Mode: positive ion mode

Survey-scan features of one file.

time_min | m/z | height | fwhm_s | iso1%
14.67 | 538.525 | 3.7e1 | 4 | -
14.67 | 530.472 | 2.3e1 | 4 | -
14.67 | 100.010 | 2.1e1 | 8 | -
14.68 | 591.536 | 2.0e1 | 5 | -
14.68 | 714.656 | 1.2e1 | 4 | -
14.69 | 558.513 | 3.0e1 | 5 | -
14.69 | 652.653 | 2.1e1 | 3 | -
14.70 | 113.016 | 4.8e1 | 7 | -
14.70 | 574.538 | 2.9e1 | 7 | -
14.70 | 660.655 | 2.1e1 | 5 | -
14.70 | 686.665 | 1.6e1 | 6 | -
14.71 | 519.480 | 2.5e1 | 3 | -
14.71 | 144.981 | 2.4e1 | 3 | -
14.71 | 586.518 | 2.2e1 | 4 | -
14.71 | 716.702 | 1.1e1 | 4 | -
14.71 | 669.609 | 9.4e0 | 4 | -
14.71 | 140.993 | 5.4e1 | 3 | -
14.72 | 476.446 | 1.5e1 | 5 | -
14.74 | 534.508 | 5.3e1 | 6 | -
14.75 | 624.659 | 3.3e1 | 6 | -
14.75 | 563.550 | 2.0e1 | 3 | -
14.75 | 598.526 | 2.0e1 | 3 | -
14.76 | 554.559 | 4.5e1 | 3 | -
14.76 | 636.636 | 4.4e1 | 10 | -
14.76 | 535.510 | 3.0e1 | 5 | -
14.76 | 656.625 | 2.6e1 | 6 | -
14.76 | 101.509 | 1.2e1 | 5 | -
14.76 | 582.448 | 6.1e0 | 5 | -
14.76 | 113.967 | 1.4e1 | 9 | -
14.77 | 484.482 | 2.9e1 | 3 | -
14.77 | 569.583 | 2.0e1 | 4 | -
14.78 | 578.562 | 4.7e1 | 5 | -
14.78 | 468.465 | 4.1e1 | 5 | -
14.78 | 644.621 | 3.3e1 | 4 | -
14.78 | 658.643 | 2.7e1 | 4 | -
14.78 | 458.464 | 1.1e1 | 5 | -
14.78 | 101.960 | 8.1e0 | 6 | -
14.79 | 522.510 | 7.3e1 | 5 | -
14.79 | 648.636 | 3.3e1 | 5 | -
14.79 | 478.455 | 2.7e1 | 4 | -
14.79 | 605.596 | 2.1e1 | 4 | -
14.79 | 700.681 | 1.7e1 | 4 | -
14.80 | 618.610 | 4.6e1 | 6 | -
14.80 | 376.316 | 3.6e1 | 4 | -
14.80 | 591.561 | 2.3e1 | 5 | -
14.80 | 102.094 | 8.8e0 | 5 | -
14.81 | 223.993 | 6.8e1 | 9 | -
14.81 | 514.546 | 1.6e1 | 4 | -
14.81 | 742.735 | 1.0e1 | 2 | -
14.81 | 683.699 | 9.1e0 | 3 | -
14.82 | 501.354 | 2.6e1 | 6 | -
14.82 | 481.478 | 2.4e1 | 3 | -
14.82 | 561.516 | 2.2e1 | 5 | -
14.82 | 705.694 | 1.0e1 | 4 | -
14.82 | 145.963 | 4.0e1 | 4 | -
14.82 | 523.519 | 2.7e1 | 4 | -
14.83 | 578.582 | 5.1e1 | 3 | -
14.83 | 558.491 | 3.1e1 | 7 | -
14.84 | 506.483 | 4.8e1 | 3 | -
14.84 | 137.971 | 1.8e1 | 3 | -
14.84 | 639.674 | 1.1e1 | 4 | -
14.85 | 494.473 | 6.8e1 | 8 | 40
14.85 | 650.654 | 3.2e1 | 9 | -
14.85 | 629.586 | 1.9e1 | 4 | -
14.85 | 493.489 | 1.6e1 | 5 | -
14.86 | 510.513 | 7.5e1 | 4 | -
14.87 | 564.559 | 7.2e1 | 12 | -
14.87 | 468.461 | 4.5e1 | 7 | -
14.87 | 660.646 | 4.5e1 | 6 | -
14.87 | 616.600 | 4.1e1 | 4 | -
14.87 | 637.647 | 2.9e1 | 4 | -
14.87 | 550.536 | 8.2e1 | 3 | -
14.87 | 592.586 | 5.4e1 | 11 | -
14.87 | 574.536 | 4.8e1 | 7 | -
14.87 | 533.498 | 3.1e1 | 3 | -
14.87 | 544.493 | 2.8e1 | 4 | -
14.87 | 525.519 | 2.4e1 | 3 | -
14.87 | 183.970 | 1.4e1 | 4 | -
14.87 | 125.972 | 1.3e1 | 6 | -
14.88 | 496.486 | 7.2e1 | 6 | -
14.88 | 576.551 | 6.0e1 | 8 | -
14.88 | 572.516 | 3.4e1 | 6 | -
14.88 | 478.443 | 2.9e1 | 4 | -
14.88 | 665.684 | 1.7e1 | 4 | -
14.88 | 631.584 | 1.7e1 | 3 | -
14.89 | 562.535 | 6.1e1 | 8 | -
14.89 | 466.437 | 3.4e1 | 4 | -
14.89 | 563.530 | 2.9e1 | 4 | -
14.90 | 634.637 | 5.0e1 | 4 | 49
14.90 | 480.443 | 3.6e1 | 4 | -
14.91 | 606.602 | 6.3e1 | 3 | -
14.91 | 551.553 | 3.4e1 | 5 | -
14.91 | 284.920 | 2.6e1 | 5 | -
14.92 | 143.964 | 1.0e2 | 18 | -
14.92 | 452.412 | 3.4e1 | 3 | -
14.93 | 548.513 | 7.3e1 | 5 | -
14.93 | 704.659 | 3.0e1 | 2 | -
14.93 | 508.491 | 8.0e1 | 4 | -
14.94 | 604.584 | 6.3e1 | 5 | -
14.94 | 142.994 | 3.9e1 | 9 | -
14.94 | 100.960 | 2.3e1 | 5 | -
14.94 | 677.674 | 2.0e1 | 6 | -
14.94 | 706.699 | 2.0e1 | 7 | -
14.94 | 167.984 | 1.2e1 | 7 | -
14.95 | 534.503 | 7.7e1 | 4 | -
14.95 | 546.509 | 6.3e1 | 9 | -
14.95 | 705.696 | 1.7e1 | 4 | -
14.96 | 101.010 | 2.6e1 | 6 | -
14.96 | 456.476 | 2.2e1 | 4 | -
14.96 | 453.789 | 1.1e1 | 4 | -
14.97 | 115.969 | 5.4e1 | 10 | -
14.97 | 101.073 | 5.2e1 | 12 | -
14.97 | 454.445 | 3.7e1 | 5 | -
14.97 | 593.609 | 3.1e1 | 3 | -
14.98 | 566.567 | 7.6e1 | 9 | -
14.98 | 494.472 | 6.4e1 | 5 | -
14.98 | 590.573 | 6.2e1 | 3 | -
14.98 | 588.559 | 5.1e1 | 6 | -
14.98 | 504.463 | 4.2e1 | 4 | -
14.98 | 658.643 | 3.7e1 | 5 | -
14.98 | 694.657 | 1.7e1 | 6 | -
14.98 | 667.717 | 1.3e1 | 5 | -
14.98 | 450.395 | 1.1e1 | 3 | -
14.98 | 618.589 | 5.2e1 | 3 | -
14.98 | 507.478 | 2.8e1 | 6 | -
14.99 | 576.556 | 6.5e1 | 3 | -
14.99 | 186.985 | 6.1e1 | 8 | -
14.99 | 551.537 | 4.8e1 | 8 | -
14.99 | 672.641 | 3.4e1 | 12 | -
14.99 | 453.440 | 1.0e1 | 4 | -
15.00 | 112.521 | 8.3e1 | 6 | -
15.00 | 608.613 | 6.9e1 | 7 | -
15.00 | 100.013 | 4.8e1 | 10 | -
15.00 | 336.343 | 4.1e1 | 6 | -
15.00 | 579.556 | 4.0e1 | 5 | -
15.00 | 597.603 | 2.3e1 | 3 | -
15.01 | 586.540 | 3.8e1 | 4 | -
15.01 | 113.965 | 2.3e1 | 6 | -
15.01 | 611.648 | 2.1e1 | 4 | -
15.02 | 606.594 | 7.0e1 | 7 | -
15.02 | 592.587 | 6.9e1 | 6 | -
15.02 | 618.604 | 6.1e1 | 3 | -
15.02 | 468.456 | 4.5e1 | 5 | -
15.02 | 581.568 | 4.4e1 | 4 | -
15.02 | 117.965 | 2.6e1 | 3 | -
15.03 | 548.525 | 9.1e1 | 7 | -
15.03 | 562.534 | 8.2e1 | 7 | -
15.03 | 243.895 | 6.7e1 | 6 | -
15.03 | 630.601 | 4.7e1 | 3 | -
15.03 | 525.524 | 4.2e1 | 9 | -
15.03 | 110.019 | 3.8e1 | 5 | -
15.04 | 550.534 | 1.0e2 | 6 | -
15.04 | 494.468 | 6.6e1 | 5 | -
15.04 | 468.467 | 4.3e1 | 5 | -
15.04 | 603.379 | 1.2e1 | 4 | -
15.04 | 140.999 | 9.7e1 | 5 | -
15.04 | 506.478 | 7.0e1 | 7 | -
15.04 | 636.636 | 6.3e1 | 4 | -
15.04 | 282.287 | 4.7e1 | 3 | -
15.04 | 535.512 | 4.1e1 | 6 | -
15.04 | 600.570 | 3.3e1 | 5 | -
15.04 | 110.016 | 2.8e1 | 4 | -
15.05 | 670.632 | 3.9e1 | 6 | -
15.05 | 138.980 | 3.9e1 | 10 | -
15.06 | 112.518 | 9.7e1 | 7 | -
15.06 | 638.651 | 5.1e1 | 5 | -
15.06 | 101.509 | 3.3e1 | 7 | -
15.07 | 145.959 | 5.7e1 | 5 | -
15.07 | 660.633 | 3.6e1 | 5 | -
15.07 | 637.668 | 3.5e1 | 4 | -
15.07 | 598.465 | 3.2e1 | 5 | -
15.07 | 682.653 | 2.4e1 | 6 | -
15.07 | 557.521 | 1.7e1 | 4 | -
15.08 | 496.488 | 8.1e1 | 12 | -
15.08 | 498.495 | 5.9e1 | 5 | -
15.08 | 636.648 | 5.2e1 | 3 | -
15.08 | 605.592 | 3.8e1 | 8 | -
15.08 | 589.555 | 3.7e1 | 3 | -
15.09 | 646.640 | 5.0e1 | 6 | -
15.09 | 493.469 | 2.5e1 | 4 | -
15.09 | 341.905 | 1.2e1 | 5 | -
15.09 | 554.426 | 3.4e1 | 6 | -
15.09 | 117.961 | 3.0e1 | 5 | -
15.09 | 282.283 | 3.0e1 | 3 | -
15.09 | 515.340 | 2.7e1 | 4 | -
15.09 | 699.672 | 1.9e1 | 4 | -
15.09 | 185.989 | 1.6e1 | 3 | -
15.10 | 604.580 | 7.1e1 | 3 | -
15.10 | 551.541 | 4.9e1 | 5 | -
15.10 | 114.017 | 3.2e1 | 10 | -
15.10 | 457.356 | 2.7e1 | 4 | -
15.11 | 540.556 | 7.7e1 | 5 | -
15.11 | 560.518 | 7.2e1 | 6 | -
15.11 | 532.496 | 6.2e1 | 9 | -
15.11 | 506.469 | 6.1e1 | 7 | -
15.11 | 686.660 | 3.8e1 | 4 | -
15.11 | 575.532 | 3.7e1 | 4 | -
15.11 | 167.990 | 2.9e1 | 10 | -
15.11 | 156.993 | 2.1e1 | 4 | -
15.11 | 183.961 | 1.9e1 | 5 | -
15.12 | 494.476 | 6.8e1 | 3 | -
15.12 | 632.615 | 6.7e1 | 8 | -
15.12 | 137.970 | 2.7e1 | 5 | -
15.12 | 556.584 | 2.6e1 | 3 | -
15.13 | 115.970 | 6.5e1 | 7 | -
15.13 | 145.964 | 6.4e1 | 5 | -
15.13 | 523.507 | 4.3e1 | 6 | -
15.13 | 101.967 | 2.0e1 | 5 | -
15.14 | 606.601 | 8.4e1 | 5 | -
15.14 | 610.624 | 6.6e1 | 6 | -
15.14 | 243.890 | 6.5e1 | 7 | -
15.14 | 142.998 | 5.0e1 | 6 | -
15.14 | 577.529 | 3.1e1 | 5 | -
15.14 | 313.904 | 2.2e1 | 6 | -
15.15 | 564.544 | 1.1e2 | 3 | -
15.15 | 112.520 | 1.0e2 | 12 | -
15.15 | 620.611 | 7.4e1 | 15 | -
15.15 | 623.647 | 4.3e1 | 4 | -
15.15 | 117.963 | 3.2e1 | 5 | -
15.15 | 167.996 | 2.3e1 | 4 | -
15.15 | 113.959 | 1.5e1 | 4 | -
15.15 | 510.508 | 1.1e2 | 2 | -
15.15 | 138.983 | 4.9e1 | 3 | -
15.15 | 591.576 | 4.9e1 | 5 | -
15.15 | 570.606 | 3.4e1 | 4 | -
15.16 | 576.551 | 9.8e1 | 7 | -
15.16 | 186.986 | 7.1e1 | 7 | -
15.16 | 664.648 | 4.1e1 | 2 | -
15.16 | 541.561 | 3.1e1 | 6 | -
15.17 | 564.559 | 1.1e2 | 4 | -
15.17 | 520.492 | 8.9e1 | 6 | -
15.17 | 624.645 | 6.1e1 | 3 | -
15.17 | 245.888 | 2.8e1 | 5 | -
15.17 | 682.609 | 1.7e1 | 4 | -
15.18 | 526.541 | 8.4e1 | 10 | -
15.19 | 497.490 | 4.3e1 | 14 | -
15.19 | 284.915 | 3.5e1 | 5 | -
15.20 | 142.994 | 5.1e1 | 9 | -
15.20 | 302.890 | 1.7e1 | 6 | -
15.20 | 508.490 | 1.0e2 | 23 | -
15.20 | 165.997 | 6.3e1 | 9 | -
15.20 | 572.524 | 5.1e1 | 9 | -
15.20 | 124.968 | 1.7e1 | 3 | -
15.21 | 594.594 | 8.4e1 | 12 | -
15.21 | 596.601 | 7.0e1 | 6 | -
15.21 | 565.559 | 5.9e1 | 6 | -
15.21 | 558.523 | 4.5e1 | 7 | -
15.21 | 456.446 | 2.0e1 | 4 | -
15.22 | 223.995 | 9.5e1 | 25 | -
15.22 | 496.484 | 9.3e1 | 5 | -
15.22 | 369.299 | 7.8e1 | 4 | 35
15.22 | 678.685 | 3.3e1 | 2 | -
15.22 | 146.983 | 2.8e1 | 9 | -
15.23 | 100.013 | 6.8e1 | 27 | -
15.23 | 692.696 | 2.8e1 | 4 | -
15.24 | 113.017 | 1.0e2 | 47 | -
15.24 | 526.531 | 8.9e1 | 4 | -
15.24 | 593.592 | 4.8e1 | 5 | -
15.25 | 534.507 | 1.1e2 | 14 | -
15.25 | 618.601 | 8.6e1 | 5 | -
15.25 | 602.572 | 8.3e1 | 4 | 57
15.25 | 616.581 | 6.6e1 | 6 | -
15.25 | 575.535 | 6.2e1 | 4 | -
15.25 | 586.550 | 5.5e1 | 3 | -
15.25 | 498.512 | 5.4e1 | 4 | -
15.25 | 690.711 | 3.1e1 | 4 | -
15.25 | 682.687 | 2.5e1 | 4 | -
15.26 | 604.583 | 8.5e1 | 5 | -
15.26 | 568.582 | 8.1e1 | 4 | -
15.26 | 115.967 | 5.7e1 | 3 | -
15.26 | 664.673 | 5.4e1 | 6 | -
15.26 | 101.509 | 4.4e1 | 16 | -
15.26 | 718.741 | 3.6e1 | 7 | -
15.26 | 504.458 | 3.5e1 | 4 | -
15.26 | 588.553 | 8.4e1 | 5 | -
15.26 | 563.534 | 6.7e1 | 7 | -
15.26 | 663.667 | 4.3e1 | 11 | -
15.26 | 509.494 | 3.8e1 | 11 | -
15.26 | 654.652 | 3.1e1 | 5 | -
15.26 | 464.435 | 2.2e1 | 5 | -
15.26 | 140.960 | 1.8e1 | 3 | -
15.27 | 658.632 | 5.5e1 | 5 | -
15.27 | 656.611 | 4.5e1 | 6 | -
15.27 | 627.621 | 2.5e1 | 5 | -
15.27 | 543.555 | 1.8e1 | 7 | -
15.28 | 596.613 | 8.6e1 | 2 | -
15.28 | 539.543 | 6.7e1 | 6 | -
15.28 | 660.645 | 6.5e1 | 6 | -
15.28 | 577.557 | 6.3e1 | 3 | -
15.28 | 145.958 | 6.2e1 | 8 | -
15.28 | 345.240 | 5.1e1 | 6 | -
15.29 | 140.998 | 1.1e2 | 15 | -
15.29 | 583.588 | 4.3e1 | 6 | -
15.29 | 626.631 | 4.1e1 | 4 | -
15.30 | 580.587 | 1.1e2 | 16 | -
15.30 | 634.630 | 9.2e1 | 3 | -
15.30 | 607.612 | 5.5e1 | 5 | -
15.30 | 619.607 | 4.7e1 | 8 | -
15.30 | 686.664 | 4.6e1 | 4 | -
15.30 | 480.452 | 4.6e1 | 8 | -
15.30 | 675.670 | 3.7e1 | 5 | -
15.30 | 284.913 | 3.1e1 | 5 | -
15.30 | 117.961 | 2.3e1 | 4 | -
15.30 | 654.554 | 1.6e1 | 3 | -
15.30 | 105.956 | 1.3e1 | 3 | -
15.31 | 484.497 | 5.7e1 | 7 | -
15.31 | 525.508 | 5.2e1 | 3 | -
15.31 | 653.685 | 2.3e1 | 4 | -
15.32 | 112.518 | 1.0e2 | 19 | -
15.32 | 145.962 | 6.7e1 | 4 | -
15.32 | 523.514 | 5.8e1 | 6 | -
15.32 | 642.594 | 5.0e1 | 4 | -
15.32 | 499.511 | 2.8e1 | 6 | -
15.33 | 613.549 | 3.9e1 | 6 | -
15.34 | 526.542 | 9.9e1 | 6 | -
15.34 | 568.574 | 8.0e1 | 4 | -
15.34 | 511.505 | 5.5e1 | 8 | -
15.34 | 561.528 | 4.9e1 | 10 | -
15.34 | 101.010 | 4.1e1 | 6 | -
15.35 | 576.556 | 1.2e2 | 10 | -
15.35 | 616.576 | 7.8e1 | 5 | -
15.35 | 525.529 | 6.0e1 | 6 | -
15.35 | 581.596 | 5.8e1 | 4 | -
15.35 | 495.483 | 3.7e1 | 7 | -
15.35 | 113.517 | 2.3e1 | 5 | -
15.36 | 608.620 | 1.1e2 | 10 | -
15.36 | 574.540 | 1.0e2 | 12 | -
15.36 | 589.552 | 3.9e1 | 4 | -
15.36 | 714.685 | 3.1e1 | 10 | -
15.36 | 245.883 | 2.4e1 | 3 | -
15.36 | 249.926 | 1.5e1 | 3 | -
15.37 | 592.587 | 1.1e2 | 14 | -
15.37 | 539.548 | 5.9e1 | 5 | -
15.37 | 518.476 | 5.1e1 | 5 | -
15.37 | 649.640 | 4.6e1 | 5 | -
15.37 | 618.605 | 9.0e1 | 7 | -
15.37 | 644.627 | 5.2e1 | 5 | -
15.37 | 115.968 | 5.1e1 | 4 | -
15.37 | 100.964 | 2.7e1 | 3 | -
15.37 | 114.015 | 2.7e1 | 3 | -
15.37 | 457.262 | 1.8e1 | 4 | -
15.38 | 496.486 | 9.5e1 | 7 | -
15.38 | 604.593 | 9.3e1 | 7 | -
15.38 | 586.546 | 6.1e1 | 8 | -
15.38 | 617.587 | 4.5e1 | 5 | -
15.38 | 716.695 | 2.9e1 | 4 | -
15.39 | 546.505 | 8.2e1 | 8 | 57
15.39 | 586.532 | 6.5e1 | 4 | -
15.39 | 567.573 | 6.1e1 | 7 | -
15.39 | 626.556 | 3.3e1 | 6 | -
15.39 | 501.518 | 2.0e1 | 3 | -
15.39 | 541.185 | 1.9e1 | 5 | -
15.39 | 158.972 | 1.7e1 | 5 | -
15.40 | 510.505 | 1.1e2 | 11 | -
15.40 | 512.527 | 9.6e1 | 16 | -
15.40 | 520.496 | 8.7e1 | 7 | -
15.40 | 662.662 | 7.3e1 | 16 | -
15.40 | 158.997 | 1.1e1 | 5 | -
15.41 | 594.601 | 1.1e2 | 6 | -
15.41 | 470.478 | 4.5e1 | 3 | -
15.41 | 555.562 | 4.4e1 | 6 | -
15.41 | 703.682 | 2.7e1 | 4 | -
15.41 | 519.468 | 2.6e1 | 7 | -
15.42 | 560.523 | 1.1e2 | 30 | 47
15.42 | 534.499 | 9.8e1 | 12 | -
15.42 | 588.550 | 9.3e1 | 7 | -
15.42 | 512.519 | 8.5e1 | 12 | -
15.42 | 494.475 | 6.7e1 | 22 | 47
15.42 | 614.571 | 6.7e1 | 4 | -
15.42 | 629.597 | 3.9e1 | 6 | -
15.42 | 458.474 | 2.1e1 | 6 | -
15.42 | 141.986 | 1.1e2 | 11 | -
15.42 | 624.632 | 8.5e1 | 9 | -
15.42 | 186.985 | 7.7e1 | 9 | -
15.42 | 630.606 | 7.5e1 | 6 | -
15.42 | 593.583 | 7.4e1 | 8 | -
15.42 | 565.556 | 7.3e1 | 11 | -
15.42 | 498.504 | 7.2e1 | 14 | -
15.42 | 537.525 | 6.0e1 | 3 | -
15.42 | 667.724 | 3.4e1 | 7 | -
15.42 | 780.739 | 1.1e1 | 5 | -
15.43 | 101.072 | 7.8e1 | 26 | -
15.43 | 523.512 | 7.0e1 | 10 | -
15.43 | 666.691 | 5.9e1 | 6 | -
15.43 | 100.955 | 1.9e1 | 4 | -
15.43 | 473.218 | 1.4e1 | 4 | -
15.44 | 607.595 | 5.6e1 | 4 | -
15.44 | 558.504 | 5.2e1 | 4 | -
15.45 | 588.560 | 1.0e2 | 10 | -
15.45 | 610.616 | 1.0e2 | 5 | -
15.45 | 591.581 | 7.3e1 | 6 | -
15.45 | 656.616 | 5.4e1 | 6 | -
15.45 | 688.673 | 5.4e1 | 4 | -
15.45 | 145.961 | 4.7e1 | 10 | -
15.45 | 383.278 | 4.7e1 | 4 | -
15.45 | 113.970 | 1.9e1 | 8 | -
15.45 | 543.577 | 1.8e1 | 4 | -
15.45 | 101.964 | 1.4e1 | 6 | -
15.46 | 182.967 | 1.1e2 | 8 | -
15.46 | 618.593 | 9.3e1 | 3 | -
